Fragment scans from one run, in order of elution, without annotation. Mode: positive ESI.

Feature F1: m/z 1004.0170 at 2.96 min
228.1292=17
228.1466=14
229.1242=20
385.2255=12
440.9577=17
473.9959=18
489.7588=13
636.0799=15
666.9629=19
837.8859=23
905.2252=13
943.9885=100
945.0132=44
985.0285=18

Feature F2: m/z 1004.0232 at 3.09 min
225.1960=12
229.1204=7
464.9397=8
504.8314=10
520.6604=8
520.9008=10
607.7469=10
692.0114=10
694.7078=9
752.5770=7
776.0175=7
911.8372=14
943.9888=100
944.9738=16

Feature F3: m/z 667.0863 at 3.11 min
229.1224=8
288.9388=7
312.0164=8
333.1574=7
393.7419=8
393.9781=17
453.9236=7
477.0025=9
558.1386=7
564.8445=7
609.7380=9
622.0240=100
623.0262=25
624.0357=10

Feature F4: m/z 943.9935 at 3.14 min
154.0861=6
209.0072=15
228.1207=7
257.0654=6
257.1151=19
386.9645=22
409.9338=6
460.0311=6
734.7952=8
822.7614=33
834.6288=22
852.4316=11
859.7565=20
943.9924=100

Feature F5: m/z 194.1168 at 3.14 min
135.0511=100
169.9794=64

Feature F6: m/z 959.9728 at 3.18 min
226.1098=38
345.1960=27
644.0316=22
722.5756=30
769.1483=12
786.8210=19
830.8458=4
905.9148=21
922.0529=27
954.7927=7
957.9707=20
959.9680=100

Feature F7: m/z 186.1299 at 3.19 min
84.9618=26
125.9907=12
127.0972=27
145.1042=40
145.9575=17
146.1044=44
149.8792=6
162.0432=6
163.1163=100
163.9417=17
163.9862=5
164.1163=16
168.0732=25

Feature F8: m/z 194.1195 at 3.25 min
125.0635=21
154.9336=4
179.0897=13
182.0263=30
194.1197=100

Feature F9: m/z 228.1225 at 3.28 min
186.9605=11
228.1208=100

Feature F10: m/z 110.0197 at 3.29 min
77.0045=43
89.5102=77
95.4003=7
97.5273=5
97.9347=37
98.5123=100

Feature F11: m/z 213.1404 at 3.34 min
113.0150=20
116.0726=18
127.0328=17
129.9354=15
150.0628=9
167.0187=14
195.1245=14
198.1137=8
213.1420=100

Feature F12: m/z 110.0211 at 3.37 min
89.5086=31
98.5136=100
99.0099=17
110.0189=29

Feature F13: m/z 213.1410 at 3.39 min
183.1716=21
195.1288=12
198.2514=4
213.1411=100

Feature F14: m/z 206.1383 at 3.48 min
86.0626=7
102.0568=2
170.1188=18
188.1222=11
204.0197=7
206.1413=100

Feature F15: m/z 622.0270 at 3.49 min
107.9663=3
225.9363=3
228.1324=4
228.9683=4
292.9227=3
316.9541=3
331.9525=7
393.9749=5
413.9739=5
457.9829=3
540.0089=13
541.0040=6
558.0445=4
622.0283=100

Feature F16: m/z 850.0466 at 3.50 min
228.1175=100
246.1216=45
292.1312=28
310.1376=27
400.1819=34
408.1723=33
420.7714=35
643.6759=30
695.9418=29
790.1390=28
807.9934=83
809.0062=41
847.5588=48
850.0382=30

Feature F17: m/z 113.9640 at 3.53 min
74.9320=32
113.9607=100

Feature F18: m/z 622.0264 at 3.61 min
227.9227=5
240.9248=4
263.0737=5
309.9516=6
311.9512=8
331.9545=5
393.9650=5
415.9638=6
476.0043=10
477.9903=8
540.0076=8
602.7880=4
611.8502=5
622.0274=100

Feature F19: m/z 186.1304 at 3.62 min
98.9593=12
101.0439=20
112.0820=31
127.0943=29
130.0653=16
145.1027=47
145.9285=10
163.1158=87
163.1427=17
168.1024=16
181.9586=17
186.1292=100

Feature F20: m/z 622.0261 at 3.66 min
144.0627=4
186.0112=5
212.9199=4
287.9384=4
290.9994=5
331.9565=11
353.9579=5
391.9682=4
393.9661=4
495.9995=4
524.7659=4
540.0055=13
558.0150=7
622.0346=100

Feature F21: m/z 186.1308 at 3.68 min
125.9730=15
127.0955=25
128.0964=16
141.9572=17
145.1027=68
163.1156=39
164.1154=32
168.1077=19
186.1289=100

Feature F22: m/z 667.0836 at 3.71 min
229.9184=16
301.1726=10
352.9653=10
354.9394=9
364.8967=9
397.1718=9
415.9650=16
436.0021=11
476.0001=10
477.9804=14
534.5797=11
541.0332=8
579.9406=8
622.0312=100

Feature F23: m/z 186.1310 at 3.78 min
99.0615=7
101.0579=6
123.0827=5
127.0922=20
145.1023=42
163.1166=100
164.0952=6
164.1189=17
181.1231=9
182.1074=6
186.1292=64

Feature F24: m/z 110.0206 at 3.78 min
87.0036=23
98.5137=100
110.0200=64

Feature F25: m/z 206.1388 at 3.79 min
159.0930=15
188.1284=17
206.1353=100

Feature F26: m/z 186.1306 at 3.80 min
102.0622=8
115.0601=5
126.0881=6
127.0949=24
130.1247=6
140.0697=8
142.0891=8
145.1046=56
145.1468=11
146.1062=10
156.0840=5
158.1025=7
163.1167=76
186.1289=100

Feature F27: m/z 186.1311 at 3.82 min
86.0948=5
103.0545=5
121.0664=5
127.0941=9
136.0883=5
143.0831=5
145.1073=24
145.9228=7
146.1135=11
163.1157=56
163.9376=5
164.1157=15
186.1290=100

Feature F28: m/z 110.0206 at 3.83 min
89.5063=52
98.5133=100
99.5099=31
110.0230=28

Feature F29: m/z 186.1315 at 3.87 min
97.0415=9
99.0623=8
126.0556=10
127.0942=50
130.1217=8
135.0838=13
144.9646=11
145.1038=39
158.1178=10
163.1170=37
164.1209=9
164.1420=9
181.1392=5
186.1299=100

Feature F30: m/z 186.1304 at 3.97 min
75.0251=7
101.0460=8
103.0585=11
115.0546=11
127.0945=29
127.1169=5
144.0048=4
145.1053=88
145.9357=6
146.1053=28
150.0932=10
163.1171=100
164.1222=15
186.1314=99

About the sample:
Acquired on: maXis
Run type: blank
Title: skin swabs
